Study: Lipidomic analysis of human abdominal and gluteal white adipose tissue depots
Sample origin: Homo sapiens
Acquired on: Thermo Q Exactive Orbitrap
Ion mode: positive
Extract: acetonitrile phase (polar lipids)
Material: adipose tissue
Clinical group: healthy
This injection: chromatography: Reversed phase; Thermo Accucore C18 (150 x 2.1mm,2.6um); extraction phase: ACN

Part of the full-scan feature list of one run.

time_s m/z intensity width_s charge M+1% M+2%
176 728.450 1.8e5 13 - - -
176 640.394 1.4e5 88 - - -
176 305.913 1.3e5 291 - - -
176 730.521 1.2e5 22 - - -
176 453.399 1.1e5 19 - - -
176 304.896 8.3e4 222 - - -
176 340.285 5.6e4 27 - - -
176 314.147 5.0e4 56 - - -
179 259.170 3.9e5 14 - - -
179 439.427 1.8e5 11 - - -
179 384.348 1.2e5 19 - - -
179 447.905 7.3e4 86 - - -
179 848.771 7.0e4 120 - - -
179 317.886 6.7e4 115 - - -
179 852.798 5.1e4 27 - - -
179 344.244 4.5e4 30 - - -
181 363.311 4.6e5 14 - - -
181 372.348 2.3e5 11 - - -
181 346.332 2.0e5 11 - - -
181 342.337 9.8e4 24 - - -
184 426.358 5.7e5 11 - - -
184 399.359 3.3e5 11 - - -
184 428.375 1.8e5 13 - - -
184 356.910 1.7e5 473 - - -
184 430.318 1.3e5 11 - - -
184 402.286 9.5e4 14 - - -
184 317.115 6.3e4 24 - - -
187 333.300 4.0e5 38 - - -
187 451.231 1.2e5 131 - - -
187 329.361 8.9e4 11 - - -
187 391.830 6.4e4 46 - - -
189 328.321 2.0e5 35 - - -
189 356.389 8.4e4 158 - - -
189 287.242 6.5e4 43 - - -
189 486.868 4.9e4 16 - - -
192 398.364 5.2e5 13 - - -
192 360.363 2.6e5 11 - - -
192 411.172 1.6e5 19 - - -
192 456.231 1.1e5 13 - - -
192 297.279 8.9e4 24 - - -
192 368.220 6.5e4 27 - - -
192 689.493 6.2e4 32 - - -
192 419.248 6.1e4 35 - - -
192 307.857 5.5e4 72 - - -
192 334.876 4.7e4 54 - - -
192 655.572 4.5e4 56 - - -
195 695.428 5.1e5 8 1 44 -
195 639.365 3.9e5 8 - - -
195 518.323 3.0e5 11 - - -
195 375.323 2.9e5 192 - - -
195 384.311 2.4e5 13 - - -
195 306.301 1.8e5 35 - - -
195 477.359 9.9e4 11 - - -
195 492.885 9.0e4 120 - - -
195 645.468 8.8e4 59 - - -
195 379.917 7.1e4 62 - - -
195 561.365 6.8e4 51 - - -
195 385.293 5.6e4 19 - - -
195 488.874 5.3e4 16 - - -
195 315.254 5.1e4 27 - - -
198 392.293 6.4e5 8 - - -
198 289.274 4.5e5 35 1 20 -
198 367.296 3.6e5 8 - - -
198 319.300 3.1e5 11 - - -
198 412.306 2.9e5 13 - - -
198 311.256 2.2e5 57 - - -
198 334.332 1.4e5 22 - - -
198 352.247 1.3e5 72 - - -
198 822.756 1.1e5 131 1 71 -
198 601.942 9.5e4 19 - - -
198 293.196 9.3e4 128 - - -
198 513.890 9.0e4 38 - - -
198 299.111 8.6e4 120 - - -
198 558.438 5.6e4 16 - - -
200 598.480 4.4e5 16 - - -
200 550.352 3.0e5 13 - - -
200 623.955 9.6e4 56 - - -
200 436.871 7.4e4 83 - - -
203 397.379 5.8e5 11 - - -
203 353.353 5.2e5 8 - - -
203 404.301 3.7e5 16 - - -
203 804.603 1.8e5 16 - - -
203 299.222 1.3e5 21 - - -
206 454.293 4.4e5 16 - - -
206 602.429 1.7e5 16 - - -
206 285.335 1.7e5 102 - - -
206 260.158 1.3e5 27 - - -
206 270.316 1.2e5 144 - - -
208 741.403 6.1e5 11 - - -
208 836.504 4.6e5 11 - - -
208 756.490 3.0e5 13 - - -
208 760.580 2.9e5 16 - - -
208 379.253 2.9e5 121 - - -
208 453.343 1.8e5 21 - - -
208 334.304 1.8e5 30 - - -
211 466.411 4.5e5 13 - - -
211 313.366 1.5e5 209 - - -
211 408.286 1.3e5 126 - - -
211 712.609 9.5e4 30 - - -
211 788.609 8.9e4 30 - - -
211 373.900 8.8e4 232 - - -
211 420.296 8.4e4 19 - - -
211 500.395 7.6e4 179 - - -
211 560.873 7.1e4 75 - - -
214 280.236 9.3e4 174 - - -
214 320.316 8.5e4 24 - - -
214 303.290 7.5e4 22 - - -
216 659.288 5.4e5 8 - - -
216 422.385 2.1e5 14 - - -
216 286.274 2.0e5 11 - - -
216 323.342 1.9e5 8 - - -
216 429.262 9.4e4 72 - - -
216 514.376 9.2e4 62 - - -
216 417.804 7.1e4 19 - - -
219 774.491 5.3e5 11 1 49 -
219 337.235 3.9e5 11 - - -
219 360.311 3.3e5 11 - - -
219 332.280 1.4e5 14 - - -
219 420.277 9.6e4 19 - - -
219 817.573 7.1e4 64 - - -
219 860.597 6.3e4 75 - - -
219 492.364 6.1e4 27 - - -
222 350.327 6.2e5 59 1 22 -
222 284.870 1.8e5 436 - - -
222 362.866 1.3e5 142 - - -
222 335.222 7.6e4 14 - - -
222 411.173 7.5e4 30 - - -
222 326.233 5.9e4 14 - - -
222 790.588 5.6e4 14 - - -
222 350.893 5.0e4 27 - - -
224 430.390 3.9e5 22 - - -
224 666.435 1.8e5 8 - - -
224 378.358 1.5e5 54 - - -
224 311.295 9.9e4 30 - - -
227 764.411 3.6e5 16 - - -
227 398.400 2.9e5 19 - - -
227 584.454 2.9e5 8 - - -
227 506.362 2.0e5 11 - - -
227 424.898 1.7e5 344 - - -
227 308.280 5.3e4 16 - - -
230 741.494 4.9e5 11 - - -
230 471.453 3.4e5 14 - - -
230 484.418 3.1e5 8 - - -
230 696.436 3.1e5 11 - - -
230 453.326 6.5e4 43 - - -
230 317.116 6.4e4 13 - - -
230 748.466 6.1e4 24 - - -
232 482.362 5.5e5 11 1 32 -
232 477.098 6.7e4 77 - - -
232 269.175 5.3e4 14 - - -
232 334.876 5.1e4 32 - - -
232 272.945 5.0e4 19 - - -
235 425.338 5.2e5 16 - - -
235 510.357 1.6e5 8 - - -
235 356.353 9.9e4 59 - - -
235 470.351 7.5e4 46 2 82 -
235 439.817 7.3e4 88 - - -
235 398.327 7.1e4 11 - - -
235 430.855 6.9e4 61 - - -
235 345.264 6.1e4 67 - - -
235 499.080 5.1e4 19 - - -
238 672.527 5.4e5 11 - - -
238 484.437 4.4e5 11 - - -
238 446.349 1.1e5 27 - - -
238 427.266 7.9e4 30 - - -
238 450.322 6.3e4 43 - - -
238 832.638 6.0e4 16 - - -
238 415.212 5.3e4 22 - - -
238 527.368 5.2e4 21 - - -
241 344.316 4.3e5 13 - - -
241 371.364 2.8e5 8 - - -
241 483.342 1.4e5 46 - - -
241 338.342 1.1e5 69 - - -
241 854.523 1.0e5 11 - - -
241 524.453 8.3e4 11 - - -
243 341.317 4.5e5 11 - - -
243 369.385 2.3e5 13 - - -
243 457.351 2.2e5 16 1 28 -
243 435.370 2.0e5 24 - - -
243 480.427 1.7e5 13 - - -
243 496.405 1.1e5 11 - - -
243 342.374 6.8e4 53 - - -
243 849.775 5.8e4 64 - - -
246 647.389 5.1e5 8 - - -
246 263.009 5.0e5 8 - - -
246 650.441 3.4e5 16 1 37 -
246 256.264 2.9e5 16 - - -
246 314.342 2.3e5 8 - - -
246 733.520 2.1e5 13 2 98 -
248 259.170 6.2e5 11 - - -
248 298.347 3.2e5 94 - - -
248 711.507 3.1e5 13 2 81 -
248 355.369 1.0e5 11 - - -
248 291.196 7.3e4 93 - - -
248 578.080 6.1e4 43 - - -
248 376.271 5.5e4 27 - - -
248 265.217 5.2e4 46 - - -
251 391.343 4.4e5 19 - - -
251 689.494 4.0e5 13 2 82 -
251 428.375 3.8e5 11 - - -
251 561.366 8.0e4 54 - - -
251 337.274 8.0e4 21 - - -
251 341.233 6.8e4 80 - - -
251 680.482 5.1e4 16 - - -
254 667.481 5.2e5 13 2 86 -
254 400.380 5.0e5 11 - - -
254 518.371 2.5e5 11 - - -
254 546.401 1.7e5 27 - - -
254 523.326 1.7e5 8 - - -
254 529.254 1.3e5 11 - - -
254 384.348 6.3e4 19 - - -
254 442.792 6.3e4 19 - - -
256 562.348 5.9e5 8 - - -
256 351.100 1.4e5 123 - - -
256 340.358 6.7e4 29 - - -
256 638.310 5.3e4 27 - - -
259 395.328 6.4e5 11 - - -
259 376.319 6.0e5 11 - - -
259 354.338 6.0e5 11 - - -
259 326.306 5.8e5 11 - - -
259 371.102 4.1e5 8 - - -
259 399.395 3.4e5 11 - - -
259 336.327 3.0e5 11 - - -
259 385.380 1.7e5 16 - - -
259 368.220 7.3e4 99 - - -
262 484.437 2.2e5 13 - - -
262 352.247 1.5e5 372 - - -
262 414.868 8.9e4 286 - - -
262 483.843 5.3e4 27 - - -
264 802.523 4.5e5 8 - - -
264 427.390 2.8e5 11 - - -
264 372.137 9.9e4 126 - - -
264 486.380 6.4e4 45 - - -
267 426.395 4.2e5 8 - - -
267 256.264 3.7e5 19 - - -
267 419.248 6.6e4 32 - - -
267 726.625 6.3e4 32 - - -
270 282.280 2.9e5 13 - - -
270 307.191 6.3e4 19 - - -
270 411.173 6.0e4 19 - - -
270 325.238 5.5e4 51 - - -
275 535.402 6.2e5 16 2 57 -
275 546.355 2.7e5 13 - - -
275 788.508 2.1e5 11 - - -
275 393.291 1.6e5 19 - - -
275 502.375 1.3e5 67 - - -
275 269.175 6.1e4 35 - - -
278 270.280 6.2e5 11 - - -
278 513.389 5.6e5 16 2 48 -
278 534.389 1.3e5 43 - - -
278 398.327 9.2e4 11 - - -
278 362.291 7.7e4 70 - - -
278 287.149 5.0e4 35 - - -
280 364.343 5.3e5 11 1 22 -
280 491.375 5.1e5 19 2 45 -
280 384.311 3.0e5 13 - - -
280 347.316 2.8e5 11 - - -
280 440.410 2.8e5 11 - - -
280 392.374 1.1e5 37 - - -
280 466.412 7.3e4 37 - - -
280 260.158 5.8e4 43 - - -
283 482.325 6.4e5 8 - - -
283 512.469 4.3e5 16 1 37 -
283 363.293 3.6e5 83 1 21 -
283 712.455 1.1e5 13 - - -
283 414.184 1.1e5 369 - - -
283 768.392 7.9e4 35 - - -
283 359.206 7.7e4 109 - - -
283 268.199 6.3e4 43 - - -
286 469.363 2.8e5 21 2 56 -
286 392.266 2.3e5 366 - - -
286 581.401 1.2e5 13 - - -
286 556.494 7.3e4 11 - - -
286 420.297 6.1e4 43 - - -
286 494.830 5.6e4 21 - - -
286 341.269 5.4e4 16 - - -
288 499.484 4.5e5 11 - - -
288 303.290 2.4e5 13 - - -
288 447.349 2.0e5 21 - - -
288 876.663 1.7e5 16 - - -
288 325.272 1.3e5 21 - - -
288 422.385 6.8e4 21 - - -
288 389.589 6.3e4 11 - - -
288 314.148 5.9e4 37 - - -
288 513.418 5.9e4 24 - - -
291 658.489 4.5e5 8 - - -
291 409.311 2.9e5 11 - - -
291 554.463 1.9e5 11 - - -
291 719.469 1.3e5 11 - - -
291 385.235 8.8e4 64 - - -
291 566.383 8.6e4 13 - - -
291 592.421 7.7e4 16 3 122 -
291 558.401 7.5e4 40 - - -
294 832.637 2.0e5 19 - - -
294 563.070 1.7e5 19 3 85 -
294 577.746 1.2e5 13 - - -
294 493.123 7.3e4 45 - - -
296 510.438 2.4e5 13 - - -
296 813.575 1.8e5 19 2 70 -
296 326.306 1.7e5 19 - - -
296 476.359 1.5e5 43 - - -
296 356.279 1.2e5 58 - - -
296 414.322 1.1e5 19 - - -
296 836.089 1.1e5 21 - - -
296 773.488 7.4e4 32 - - -
299 950.612 4.8e5 11 - - -
299 548.395 2.4e5 21 3 73 -
299 788.611 2.2e5 16 - - -
299 363.253 1.2e5 40 - - -
299 302.145 7.8e4 93 - - -
299 285.243 6.4e4 24 - - -
302 830.554 4.4e5 11 - - -
302 792.063 2.3e5 32 2 51 -
302 519.044 2.2e5 37 3 90 -
302 533.719 2.2e5 16 3 90 -
302 420.277 8.4e4 61 - - -
302 712.609 5.6e4 19 - - -
304 769.548 3.9e5 37 2 77 -
304 744.585 2.5e5 13 - - -
304 408.310 2.5e5 35 - - -
304 431.385 2.2e5 35 - - -
304 412.416 9.6e4 13 - - -
304 469.392 7.3e4 11 - - -
307 747.535 5.7e5 37 2 77 -
307 504.369 5.4e5 13 - - -
307 684.541 2.6e5 11 - - -
307 447.223 1.1e5 13 - - -
307 388.255 1.0e5 369 - - -
310 475.352 5.0e5 21 - - -
310 700.558 2.3e5 16 - - -
310 379.236 1.8e5 27 - - -
310 492.885 1.2e5 344 - - -
310 458.421 1.0e5 16 - - -
312 656.531 2.9e5 13 - - -
312 356.316 2.6e5 21 - - -
312 678.472 1.9e5 21 - - -
312 510.393 1.8e5 13 - - -
312 672.544 1.5e5 21 - - -
312 460.364 1.4e5 174 - - -
312 502.375 1.3e5 59 - - -
312 504.702 1.3e5 34 - - -
312 629.556 1.2e5 481 - - -
312 427.600 1.1e5 24 - - -
312 370.296 9.3e4 104 - - -
312 441.888 8.5e4 101 - - -
312 453.862 8.4e4 72 - - -
312 322.186 8.3e4 254 - - -
312 698.594 7.9e4 53 - - -
312 345.264 7.2e4 19 - - -
312 514.411 7.1e4 37 - - -
315 385.874 1.2e5 339 - - -
315 758.571 1.2e5 13 - - -
315 618.350 8.9e4 56 - - -
315 726.625 8.1e4 34 - - -
315 395.389 7.7e4 16 - - -
318 876.574 4.2e5 11 1 59 -
318 612.505 3.1e5 19 - - -
318 317.305 1.3e5 29 - - -
318 473.325 1.0e5 13 - - -
318 346.881 9.6e4 112 - - -
318 634.877 8.1e4 46 - - -
318 610.542 7.2e4 45 - - -
318 638.573 7.0e4 13 - - -
318 866.780 6.6e4 37 - - -
320 565.406 2.6e5 14 - - -
320 759.571 1.5e5 11 - - -
320 307.857 8.8e4 344 - - -
320 341.233 8.0e4 16 - - -
320 411.173 7.0e4 35 - - -
323 372.348 4.6e5 13 - - -
323 481.874 2.4e5 27 2 56 -
323 640.896 1.9e5 249 2 44 -
326 483.345 5.0e5 11 - - -
326 584.453 4.0e5 8 - - -
326 503.888 3.6e5 43 2 86 -
326 310.311 3.5e5 11 - - -
326 512.468 2.6e5 11 - - -
326 568.478 2.6e5 14 - - -
326 389.255 1.4e5 318 - - -
326 326.233 8.5e4 30 - - -
328 401.342 4.8e5 11 - - -
328 568.427 3.1e5 11 - - -
328 561.365 1.3e5 222 - - -
328 448.293 1.0e5 126 - - -
328 268.212 7.2e4 123 - - -
331 524.454 3.1e5 14 - - -
331 640.394 2.4e5 336 1 35 -
331 566.411 2.3e5 14 - - -
331 1124.826 1.3e5 40 - - -
331 446.348 8.9e4 334 - - -
334 423.359 4.5e5 8 - - -
334 375.347 8.8e4 27 - - -
337 454.294 5.1e5 48 1 25 -
337 450.359 2.2e5 96 - - -
337 1080.800 1.6e5 38 1 56 -
337 377.327 8.8e4 24 - - -
339 480.427 3.0e5 13 - - -
339 395.314 3.0e5 8 - - -
339 1036.774 2.4e5 43 1 54 -
339 261.149 1.3e5 19 - - -
